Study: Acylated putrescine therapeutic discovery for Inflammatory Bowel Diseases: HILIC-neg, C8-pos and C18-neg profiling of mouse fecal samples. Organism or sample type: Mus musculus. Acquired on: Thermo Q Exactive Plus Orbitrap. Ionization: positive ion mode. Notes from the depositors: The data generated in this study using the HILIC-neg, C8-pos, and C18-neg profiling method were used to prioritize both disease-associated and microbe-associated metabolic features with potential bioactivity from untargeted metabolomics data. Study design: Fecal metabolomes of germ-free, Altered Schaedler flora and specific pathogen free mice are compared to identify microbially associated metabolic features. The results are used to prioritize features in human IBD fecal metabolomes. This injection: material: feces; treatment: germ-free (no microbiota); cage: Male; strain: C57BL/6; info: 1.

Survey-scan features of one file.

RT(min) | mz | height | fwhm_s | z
4.97 | 710.498 | 2.5e5 | 4 | 2
4.97 | 243.159 | 2.3e5 | 3 | -
4.97 | 392.287 | 2.2e5 | 10 | -
4.97 | 351.329 | 2.0e5 | 5 | -
4.98 | 394.244 | 9.5e5 | 10 | -
4.98 | 411.327 | 8.2e5 | 6 | -
4.98 | 556.405 | 3.9e5 | 6 | -
4.98 | 807.529 | 2.4e5 | 3 | -
4.98 | 368.315 | 2.2e5 | 11 | -
4.98 | 415.322 | 2.2e5 | 5 | -
4.98 | 758.574 | 2.1e5 | 2 | -
4.98 | 404.311 | 2.1e5 | 7 | -
4.98 | 761.512 | 2.1e5 | 6 | -
4.98 | 551.250 | 2.0e5 | 3 | -
4.98 | 241.180 | 1.6e5 | 6 | -
4.98 | 600.432 | 8.9e5 | 5 | 1
4.98 | 346.278 | 6.8e5 | 8 | -
4.98 | 499.305 | 5.8e5 | 3 | 1
4.98 | 589.227 | 3.5e5 | 5 | -
4.98 | 421.313 | 2.7e5 | 4 | -
4.98 | 399.249 | 2.5e5 | 3 | -
4.98 | 557.358 | 2.2e5 | 2 | -
4.98 | 348.289 | 1.6e5 | 5 | -
4.99 | 416.318 | 7.1e5 | 5 | 1
4.99 | 774.604 | 4.8e5 | 4 | -
4.99 | 420.277 | 4.0e5 | 6 | -
4.99 | 400.314 | 3.7e5 | 1 | -
4.99 | 375.319 | 3.5e5 | 5 | -
4.99 | 578.920 | 3.5e5 | 7 | 2
4.99 | 395.237 | 3.3e5 | 10 | -
4.99 | 688.986 | 2.3e5 | 7 | 2
4.99 | 504.343 | 2.2e5 | 3 | -
4.99 | 311.295 | 2.2e5 | 4 | -
4.99 | 470.350 | 4.5e5 | 8 | 2
4.99 | 666.973 | 4.4e5 | 5 | -
4.99 | 287.237 | 3.9e5 | 4 | -
4.99 | 333.300 | 3.7e5 | 11 | -
4.99 | 462.297 | 3.5e5 | 3 | -
4.99 | 645.461 | 3.0e5 | 5 | -
4.99 | 361.274 | 2.9e5 | 4 | -
4.99 | 492.364 | 2.8e5 | 4 | -
4.99 | 430.333 | 2.4e5 | 5 | -
4.99 | 410.326 | 2.1e5 | 5 | -
4.99 | 426.324 | 2.0e5 | 3 | -
5.00 | 350.326 | 7.9e5 | 9 | -
5.00 | 435.225 | 1.9e5 | 5 | -
5.00 | 421.351 | 1.8e5 | 4 | -
5.00 | 377.325 | 5.7e5 | 10 | -
5.00 | 527.435 | 3.5e5 | 7 | -
5.00 | 448.337 | 3.3e5 | 3 | -
5.00 | 400.378 | 3.2e5 | 3 | -
5.00 | 518.334 | 2.3e5 | 5 | -
5.00 | 426.338 | 2.3e5 | 9 | -
5.00 | 790.589 | 1.7e5 | 2 | -
5.00 | 644.458 | 9.3e5 | 5 | -
5.00 | 402.269 | 8.4e5 | 5 | -
5.00 | 622.947 | 6.6e5 | 5 | 2
5.00 | 600.933 | 5.5e5 | 5 | -
5.00 | 578.419 | 4.7e5 | 4 | -
5.00 | 302.305 | 1.9e5 | 9 | -
5.00 | 347.280 | 1.8e5 | 6 | -
5.01 | 702.536 | 3.4e5 | 4 | 1
5.01 | 306.300 | 2.1e5 | 7 | -
5.01 | 458.348 | 1.9e5 | 12 | -
5.01 | 329.005 | 2.0e5 | 21 | -
5.02 | 614.484 | 5.2e5 | 6 | -
5.02 | 404.266 | 3.2e5 | 6 | -
5.02 | 746.562 | 2.5e5 | 5 | -
5.02 | 328.267 | 7.7e5 | 14 | -
5.02 | 417.278 | 3.8e5 | 10 | -
5.02 | 229.199 | 3.3e5 | 24 | -
5.02 | 419.237 | 2.7e5 | 5 | -
5.03 | 658.510 | 3.8e5 | 5 | 1
5.03 | 385.379 | 2.0e5 | 6 | -
5.04 | 570.457 | 6.7e5 | 7 | 1
5.04 | 372.347 | 3.4e5 | 7 | -
5.04 | 545.341 | 2.8e5 | 4 | 1
5.04 | 322.271 | 2.0e5 | 5 | -
5.04 | 615.487 | 1.8e5 | 5 | -
5.04 | 301.293 | 2.4e5 | 6 | -
5.04 | 325.273 | 1.9e5 | 2 | -
5.04 | 368.259 | 3.4e5 | 9 | -
5.04 | 289.273 | 3.2e5 | 12 | -
5.05 | 544.336 | 8.1e5 | 5 | -
5.05 | 365.267 | 4.5e5 | 4 | 1
5.05 | 343.284 | 4.5e5 | 4 | 1
5.05 | 636.442 | 2.5e5 | 4 | 2
5.05 | 725.523 | 1.7e5 | 5 | 1
5.05 | 480.309 | 9.1e5 | 4 | 1
5.05 | 244.191 | 4.7e5 | 23 | -
5.05 | 371.101 | 3.8e5 | 6 | 1
5.05 | 348.274 | 3.4e5 | 6 | 1
5.05 | 320.259 | 2.8e5 | 3 | -
5.05 | 256.252 | 2.0e5 | 5 | -
5.06 | 724.493 | 3.0e5 | 6 | -
5.06 | 614.429 | 2.5e5 | 5 | -
5.06 | 317.179 | 6.1e5 | 4 | -
5.06 | 323.196 | 5.6e5 | 4 | -
5.07 | 385.166 | 3.9e5 | 4 | 1
5.08 | 469.346 | 1.0e6 | 5 | -
5.08 | 511.520 | 9.8e5 | 4 | 1
5.08 | 301.214 | 6.1e5 | 3 | -
5.08 | 294.219 | 3.1e5 | 3 | 1
5.08 | 724.995 | 2.6e5 | 5 | -
5.08 | 391.183 | 2.4e5 | 4 | -
5.08 | 453.154 | 2.3e5 | 5 | 1
5.08 | 279.232 | 2.1e5 | 5 | -
5.08 | 748.005 | 2.1e5 | 6 | -
5.08 | 257.261 | 1.9e5 | 6 | -
5.08 | 521.141 | 1.7e5 | 5 | -
5.08 | 533.502 | 5.8e5 | 3 | 1
5.08 | 491.328 | 1.0e6 | 5 | 1
5.08 | 428.373 | 6.8e5 | 4 | 1
5.08 | 287.306 | 6.7e5 | 5 | 1
5.08 | 444.405 | 2.7e5 | 4 | 1
5.08 | 252.046 | 2.3e5 | 6 | -
5.08 | 703.507 | 1.9e5 | 6 | 1
5.09 | 280.188 | 1.8e5 | 11 | -
5.10 | 503.256 | 2.7e5 | 4 | 1
5.10 | 449.154 | 2.6e5 | 9 | 1
5.11 | 520.282 | 4.4e5 | 3 | -
5.11 | 296.219 | 6.4e5 | 11 | -
5.12 | 422.326 | 1.9e5 | 3 | -
5.12 | 270.279 | 7.6e5 | 4 | -
5.12 | 427.282 | 4.2e5 | 4 | 1
5.12 | 427.303 | 3.7e5 | 4 | 1
5.13 | 594.308 | 2.0e5 | 5 | -
5.13 | 302.938 | 1.8e5 | 11 | -
5.14 | 600.325 | 2.1e5 | 4 | -
5.14 | 397.273 | 5.8e5 | 5 | -
5.15 | 695.492 | 4.5e5 | 6 | 1
5.15 | 718.006 | 2.7e5 | 6 | 2
5.15 | 469.672 | 1.8e5 | 5 | -
5.15 | 492.346 | 1.7e5 | 3 | -
5.15 | 673.980 | 5.1e5 | 6 | -
5.15 | 679.418 | 2.3e5 | 3 | 1
5.15 | 770.017 | 1.7e5 | 6 | -
5.16 | 695.993 | 4.6e5 | 4 | -
5.16 | 568.354 | 2.7e5 | 5 | -
5.16 | 499.023 | 1.7e5 | 3 | -
5.16 | 429.154 | 1.6e5 | 2 | -
5.17 | 651.466 | 8.0e5 | 5 | 2
5.17 | 673.479 | 7.2e5 | 6 | 1
5.17 | 349.237 | 2.8e5 | 6 | -
5.17 | 484.348 | 2.0e5 | 4 | 3
5.17 | 403.282 | 8.1e5 | 3 | 1
5.17 | 629.954 | 5.5e5 | 5 | -
5.17 | 293.179 | 2.1e5 | 2 | -
5.17 | 674.460 | 2.0e5 | 3 | -
5.17 | 361.166 | 1.8e5 | 2 | -
5.18 | 480.317 | 7.8e5 | 3 | -
5.18 | 485.271 | 6.0e5 | 2 | 1
5.18 | 258.206 | 4.7e5 | 27 | -
5.18 | 297.279 | 4.2e5 | 4 | -
5.18 | 494.332 | 2.0e5 | 4 | -
5.18 | 453.369 | 1.7e5 | 3 | -
5.18 | 629.452 | 8.2e5 | 5 | -
5.18 | 266.172 | 5.7e5 | 5 | -
5.18 | 601.334 | 3.0e5 | 3 | -
5.18 | 484.274 | 2.0e5 | 2 | -
5.18 | 339.345 | 1.9e5 | 5 | -
5.19 | 699.592 | 3.0e5 | 2 | -
5.19 | 691.444 | 2.4e5 | 2 | -
5.19 | 387.326 | 9.7e5 | 3 | -
5.19 | 381.300 | 8.8e5 | 4 | 1
5.19 | 483.224 | 6.8e5 | 4 | -
5.19 | 398.326 | 5.6e5 | 3 | -
5.19 | 583.324 | 3.9e5 | 4 | 1
5.19 | 497.239 | 3.0e5 | 3 | -
5.19 | 708.543 | 3.0e5 | 2 | -
5.19 | 662.501 | 2.8e5 | 2 | -
5.19 | 680.989 | 2.3e5 | 1 | -
5.19 | 481.319 | 1.7e5 | 2 | -
5.20 | 482.361 | 9.4e5 | 4 | -
5.20 | 726.604 | 4.2e5 | 2 | -
5.20 | 548.371 | 6.2e5 | 2 | -
5.21 | 331.442 | 4.3e5 | 1 | -
5.21 | 607.440 | 3.6e5 | 4 | -
5.21 | 551.211 | 3.1e5 | 2 | -
5.21 | 416.240 | 6.3e5 | 3 | -
5.21 | 640.441 | 2.6e5 | 2 | -
5.21 | 389.326 | 9.6e5 | 3 | -
5.22 | 371.238 | 5.8e5 | 2 | -
5.22 | 715.516 | 4.1e5 | 2 | -
5.22 | 689.583 | 8.2e5 | 6 | -
5.22 | 1029.793 | 5.3e5 | 2 | -
5.23 | 289.274 | 7.1e5 | 3 | -
5.23 | 1044.792 | 9.0e5 | 5 | -
5.24 | 710.513 | 7.4e5 | 2 | -
5.24 | 760.532 | 6.5e5 | 5 | -
5.24 | 376.319 | 1.1e6 | 4 | -
5.24 | 728.603 | 1.1e6 | 8 | -
5.25 | 355.340 | 7.8e5 | 5 | -
5.25 | 356.275 | 8.8e5 | 4 | -
5.25 | 241.243 | 8.6e5 | 4 | -
5.25 | 762.503 | 8.1e5 | 4 | -
5.26 | 709.509 | 8.6e5 | 4 | -
5.26 | 707.502 | 8.5e5 | 6 | -
5.26 | 1029.795 | 7.1e5 | 1 | -
5.26 | 413.306 | 5.7e5 | 5 | -
5.26 | 430.376 | 5.5e5 | 2 | -
5.27 | 416.240 | 6.1e5 | 3 | -
5.27 | 650.538 | 4.7e5 | 2 | -
5.27 | 283.283 | 4.2e5 | 2 | -
5.28 | 371.295 | 5.4e5 | 4 | -
5.29 | 330.337 | 5.1e5 | 32 | -
5.29 | 701.593 | 4.3e5 | 3 | -
5.29 | 747.523 | 5.0e5 | 2 | -
5.29 | 485.272 | 3.0e5 | 3 | -
5.29 | 432.369 | 2.6e5 | 3 | -
5.30 | 387.326 | 1.1e6 | 5 | -
5.30 | 726.605 | 8.9e5 | 4 | -
5.30 | 304.285 | 3.8e5 | 2 | -
5.30 | 672.526 | 8.7e5 | 4 | -
5.30 | 480.316 | 7.4e5 | 3 | -
5.30 | 483.224 | 6.2e5 | 4 | 1
5.30 | 760.578 | 4.9e5 | 4 | -
5.30 | 414.322 | 2.8e5 | 4 | -
5.31 | 629.503 | 3.6e5 | 4 | -
5.31 | 489.241 | 2.0e5 | 2 | -
5.31 | 503.695 | 3.0e5 | 3 | -
5.31 | 725.608 | 2.8e5 | 3 | -
5.31 | 733.519 | 2.8e5 | 5 | -
5.31 | 317.325 | 1.9e5 | 4 | -
5.32 | 566.348 | 9.8e5 | 5 | -
5.32 | 771.529 | 4.4e5 | 3 | -
5.32 | 551.211 | 3.2e5 | 2 | -
5.32 | 327.008 | 2.6e5 | 6 | -
5.32 | 288.921 | 1.7e5 | 2 | -
5.32 | 628.499 | 1.1e6 | 5 | -
5.32 | 677.553 | 5.7e5 | 2 | 1
5.32 | 541.450 | 3.6e5 | 4 | -
5.32 | 497.426 | 3.0e5 | 4 | -
5.32 | 725.516 | 3.0e5 | 3 | -
5.32 | 409.371 | 2.1e5 | 4 | -
5.33 | 441.252 | 8.6e5 | 3 | 1
5.33 | 506.332 | 5.9e5 | 3 | 1
5.33 | 721.579 | 2.8e5 | 2 | -
5.33 | 483.328 | 1.8e5 | 2 | -
5.33 | 752.619 | 5.6e5 | 4 | -
5.33 | 455.267 | 4.8e5 | 3 | -
5.33 | 504.029 | 3.3e5 | 2 | -
5.33 | 269.248 | 2.2e5 | 2 | -
5.33 | 737.609 | 1.1e6 | 3 | -
5.33 | 423.288 | 7.5e5 | 3 | 1
5.33 | 592.364 | 7.3e5 | 3 | 1
5.33 | 447.269 | 5.9e5 | 4 | -
5.33 | 724.513 | 4.3e5 | 4 | 2
5.33 | 543.343 | 3.2e5 | 9 | -
5.33 | 468.282 | 2.9e5 | 3 | -
5.33 | 489.020 | 2.8e5 | 5 | -
5.33 | 504.322 | 2.4e5 | 3 | -
5.33 | 553.379 | 2.2e5 | 4 | 3
5.33 | 303.289 | 2.1e5 | 5 | -
5.33 | 523.255 | 1.6e5 | 2 | -
5.33 | 278.232 | 1.6e5 | 4 | -
5.34 | 506.360 | 6.6e5 | 5 | -
5.34 | 658.975 | 6.1e5 | 2 | -
5.34 | 702.499 | 4.9e5 | 7 | 1
5.34 | 418.333 | 3.8e5 | 3 | -
5.34 | 279.159 | 3.3e5 | 33 | -
5.34 | 446.328 | 2.3e5 | 2 | -
5.34 | 422.291 | 2.1e5 | 2 | -
5.34 | 297.279 | 1.7e5 | 9 | -
5.34 | 408.368 | 7.5e5 | 6 | -
5.34 | 391.342 | 2.5e5 | 3 | -
5.35 | 680.486 | 7.5e5 | 5 | 2
5.35 | 383.295 | 5.1e5 | 4 | -
5.35 | 364.342 | 3.7e5 | 5 | 1
5.35 | 453.398 | 3.0e5 | 4 | -
5.35 | 474.344 | 2.6e5 | 2 | -
5.35 | 579.510 | 2.4e5 | 3 | -
5.35 | 747.027 | 2.3e5 | 4 | -
5.35 | 467.279 | 6.6e5 | 5 | -
5.35 | 511.287 | 2.9e5 | 5 | -
5.35 | 382.290 | 2.6e5 | 4 | -
5.35 | 458.348 | 1.6e5 | 14 | -
5.36 | 742.564 | 7.9e5 | 5 | -
5.36 | 413.342 | 5.0e5 | 4 | -
5.36 | 347.315 | 2.2e5 | 5 | -
5.36 | 676.489 | 2.0e5 | 3 | -
5.36 | 390.348 | 1.9e5 | 3 | -
5.36 | 370.332 | 1.9e5 | 6 | -
5.36 | 305.247 | 2.9e5 | 4 | -
5.36 | 636.962 | 2.7e5 | 5 | -
5.36 | 314.305 | 2.7e5 | 2 | -
5.36 | 372.348 | 2.6e5 | 10 | -
5.36 | 507.364 | 2.2e5 | 4 | -
5.36 | 489.354 | 2.1e5 | 3 | -
5.36 | 455.170 | 1.7e5 | 2 | -
5.37 | 399.327 | 8.9e5 | 4 | -
5.37 | 658.473 | 5.8e5 | 6 | -
5.37 | 486.294 | 4.6e5 | 7 | 1
5.37 | 703.001 | 3.6e5 | 5 | -
5.37 | 649.471 | 3.6e5 | 5 | -
5.37 | 780.635 | 3.5e5 | 4 | -
5.37 | 656.491 | 2.5e5 | 4 | -
5.37 | 568.389 | 2.2e5 | 2 | -
5.37 | 352.321 | 6.1e5 | 14 | -
5.37 | 351.229 | 5.8e5 | 2 | -
5.37 | 378.267 | 4.1e5 | 7 | -
5.37 | 289.293 | 3.9e5 | 34 | -
5.37 | 508.377 | 3.8e5 | 4 | 1
5.37 | 427.389 | 3.8e5 | 5 | 1
5.37 | 681.505 | 3.7e5 | 5 | 1
5.37 | 270.279 | 3.6e5 | 5 | -
5.37 | 380.352 | 2.1e5 | 2 | -
5.37 | 623.434 | 1.8e5 | 2 | 1
5.37 | 690.407 | 1.7e5 | 2 | -
5.37 | 753.616 | 1.0e6 | 6 | 1
5.37 | 675.487 | 4.0e5 | 3 | -
5.37 | 337.205 | 3.1e5 | 5 | -
5.37 | 636.461 | 3.0e5 | 6 | -
5.37 | 1081.825 | 2.7e5 | 4 | 1
5.37 | 597.520 | 2.6e5 | 9 | -
5.37 | 386.363 | 1.7e5 | 8 | -
5.38 | 379.216 | 7.4e5 | 6 | 1
5.38 | 779.631 | 6.5e5 | 5 | -
5.38 | 349.212 | 5.1e5 | 3 | -
5.38 | 393.278 | 3.6e5 | 3 | 1
5.38 | 943.715 | 3.2e5 | 3 | 1
5.38 | 645.416 | 2.2e5 | 2 | 1
5.38 | 404.281 | 6.3e5 | 3 | -
5.38 | 655.488 | 5.4e5 | 6 | -
5.38 | 918.625 | 2.6e5 | 3 | -
5.38 | 739.529 | 2.5e5 | 5 | -
5.38 | 991.625 | 2.1e5 | 4 | -
5.39 | 622.420 | 9.2e5 | 5 | -
5.39 | 419.293 | 4.3e5 | 3 | -
5.39 | 337.167 | 3.4e5 | 4 | -
5.39 | 263.237 | 3.2e5 | 7 | 1
5.39 | 372.310 | 2.8e5 | 8 | -
5.39 | 365.200 | 2.6e5 | 5 | -
5.39 | 351.221 | 2.8e5 | 5 | -
5.40 | 341.185 | 1.7e5 | 4 | -
5.40 | 917.621 | 3.4e5 | 4 | -
5.40 | 601.441 | 2.8e5 | 3 | -
5.40 | 683.387 | 1.7e5 | 6 | 1
5.41 | 428.316 | 9.3e5 | 3 | 1
5.41 | 627.433 | 6.0e5 | 5 | 1
5.41 | 923.638 | 5.6e5 | 4 | 1
5.41 | 320.198 | 5.0e5 | 5 | -
5.41 | 378.232 | 3.8e5 | 5 | -
5.41 | 450.298 | 2.9e5 | 3 | 1
5.41 | 639.389 | 1.8e5 | 3 | -
5.41 | 339.163 | 1.6e5 | 3 | -
5.41 | 387.182 | 8.9e5 | 7 | 1
5.41 | 432.383 | 3.1e5 | 4 | 1
5.41 | 319.203 | 2.1e5 | 4 | -
5.41 | 401.197 | 3.2e5 | 7 | 1
5.41 | 407.315 | 2.0e5 | 3 | -
5.42 | 689.404 | 3.0e5 | 6 | -
5.42 | 421.306 | 2.6e5 | 7 | 1
5.42 | 404.313 | 1.9e5 | 5 | -
5.43 | 393.199 | 3.3e5 | 7 | 1
5.43 | 247.133 | 2.3e5 | 7 | 1
5.44 | 365.259 | 3.3e5 | 6 | -
5.44 | 429.298 | 3.2e5 | 3 | 1
5.44 | 455.169 | 2.6e5 | 5 | 1
5.45 | 308.295 | 3.6e5 | 5 | -
5.45 | 438.298 | 2.6e5 | 5 | -
5.45 | 504.306 | 7.0e5 | 4 | 1
5.45 | 526.288 | 2.4e5 | 4 | 1
5.45 | 300.289 | 2.0e5 | 5 | -
5.45 | 523.157 | 1.7e5 | 5 | -
5.46 | 394.295 | 4.1e5 | 6 | -
5.46 | 385.235 | 1.1e6 | 6 | 1
5.46 | 558.051 | 1.8e5 | 7 | 3
5.47 | 566.349 | 7.7e5 | 8 | 1
5.47 | 394.330 | 2.6e5 | 6 | 1
5.49 | 323.256 | 2.3e5 | 4 | 1
5.49 | 282.204 | 1.9e5 | 10 | -
5.49 | 449.154 | 4.2e5 | 8 | 1
5.49 | 252.046 | 2.6e5 | 8 | -
5.49 | 523.377 | 2.1e5 | 5 | 3
5.50 | 405.298 | 3.5e5 | 4 | 1
5.50 | 537.718 | 2.0e5 | 7 | 3
5.50 | 493.692 | 1.9e5 | 7 | 3
5.51 | 775.546 | 1.6e5 | 5 | 2
5.52 | 731.521 | 3.2e5 | 6 | 2
5.52 | 753.534 | 2.9e5 | 6 | 2
5.52 | 250.178 | 4.4e5 | 4 | 1
5.52 | 508.367 | 2.4e5 | 6 | 3
5.53 | 424.282 | 8.9e5 | 4 | 1
5.53 | 709.508 | 4.0e5 | 7 | 2
5.53 | 523.043 | 2.5e5 | 8 | -
5.53 | 572.419 | 1.8e5 | 3 | 2
5.53 | 296.220 | 6.9e5 | 7 | 1
5.53 | 528.393 | 2.7e5 | 4 | 2
5.53 | 302.938 | 1.8e5 | 6 | -
5.53 | 479.017 | 1.8e5 | 6 | -
5.54 | 739.501 | 7.7e5 | 6 | 1
5.54 | 348.290 | 4.6e5 | 5 | 1
5.54 | 687.495 | 3.0e5 | 7 | -
5.54 | 288.922 | 2.5e5 | 6 | -
5.54 | 253.253 | 2.2e5 | 5 | 1
5.54 | 550.406 | 2.2e5 | 3 | -
5.54 | 698.562 | 1.7e5 | 4 | -
5.54 | 711.575 | 4.1e5 | 3 | 1
5.54 | 458.399 | 3.5e5 | 5 | 1
